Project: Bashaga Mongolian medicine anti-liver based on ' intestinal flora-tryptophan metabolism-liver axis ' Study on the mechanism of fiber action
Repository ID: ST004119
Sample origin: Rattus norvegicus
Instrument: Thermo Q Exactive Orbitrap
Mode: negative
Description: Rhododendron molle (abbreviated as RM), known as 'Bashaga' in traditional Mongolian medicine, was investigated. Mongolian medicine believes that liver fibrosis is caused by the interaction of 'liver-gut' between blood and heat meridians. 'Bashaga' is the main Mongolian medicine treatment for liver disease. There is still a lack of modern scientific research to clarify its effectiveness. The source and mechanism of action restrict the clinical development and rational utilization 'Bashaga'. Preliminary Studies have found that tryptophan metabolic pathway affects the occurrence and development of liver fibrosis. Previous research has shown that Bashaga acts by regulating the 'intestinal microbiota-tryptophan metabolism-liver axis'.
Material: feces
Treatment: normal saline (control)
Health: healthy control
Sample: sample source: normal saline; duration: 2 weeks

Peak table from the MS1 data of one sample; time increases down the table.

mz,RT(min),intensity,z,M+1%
136.8906,11.35,9.1e6,-,-
132.8990,11.35,1.5e6,-,-
137.8907,11.35,9.7e5,-,-
419.3531,11.35,9.0e5,-,-
146.9649,11.39,1.3e7,-,-
165.0183,11.39,7.0e5,1,10
309.1743,11.39,4.4e5,1,9
381.1740,11.42,7.0e6,1,24
311.1687,11.42,3.6e6,1,19
466.1514,11.42,1.2e6,1,28
511.3098,11.42,5.2e5,1,35
116.9197,11.46,3.8e6,1,8
145.9225,11.46,9.9e5,1,11
136.8905,11.56,3.9e6,-,-
200.8582,11.56,2.3e6,-,-
234.8195,11.56,1.5e6,-,-
236.8167,11.56,5.0e5,-,-
201.8583,11.60,5.1e5,-,-
132.9223,11.71,1.1e6,-,-
459.3481,11.71,5.2e5,-,-
135.9698,11.78,1.5e6,-,-
105.9591,11.81,7.5e5,-,-
161.9126,11.85,3.8e6,-,-
532.9254,11.89,6.4e5,1,10
243.8991,11.95,1.9e7,-,-
245.8945,11.95,7.2e6,-,-
247.8922,11.95,1.1e6,1,26
481.2994,11.95,5.9e5,1,44
149.9934,12.10,3.8e6,-,-
297.2434,12.13,1.2e6,1,18
149.9934,12.31,6.2e6,-,-
135.9698,12.31,2.7e6,1,2
401.8986,12.31,1.9e6,-,-
486.8764,12.31,1.4e6,-,-
571.8538,12.31,1.2e6,1,2
316.9210,12.31,7.9e5,-,-
656.8313,12.31,5.5e5,-,-
141.9227,12.35,1.7e6,-,-
105.9591,12.35,1.6e6,-,-
161.0095,12.35,4.4e5,-,-
421.2266,12.42,1.1e6,1,22
136.8905,12.49,2.0e6,-,-
113.9250,12.49,9.8e5,-,-
293.1793,12.49,8.4e5,1,16
135.8936,12.49,8.3e5,-,-
132.9223,12.53,1.2e6,-,-
231.9431,12.56,1.6e6,-,-
100.9324,12.63,3.1e6,-,-
116.9272,12.78,7.2e6,-,-
132.9223,12.78,1.2e6,-,-
484.8339,12.78,5.0e5,-,-
161.9126,12.81,2.8e6,-,-
234.8195,12.81,1.8e6,-,-
236.8167,12.81,6.2e5,-,-
399.8561,12.81,4.5e5,1,13
106.0397,12.92,4.8e5,-,-
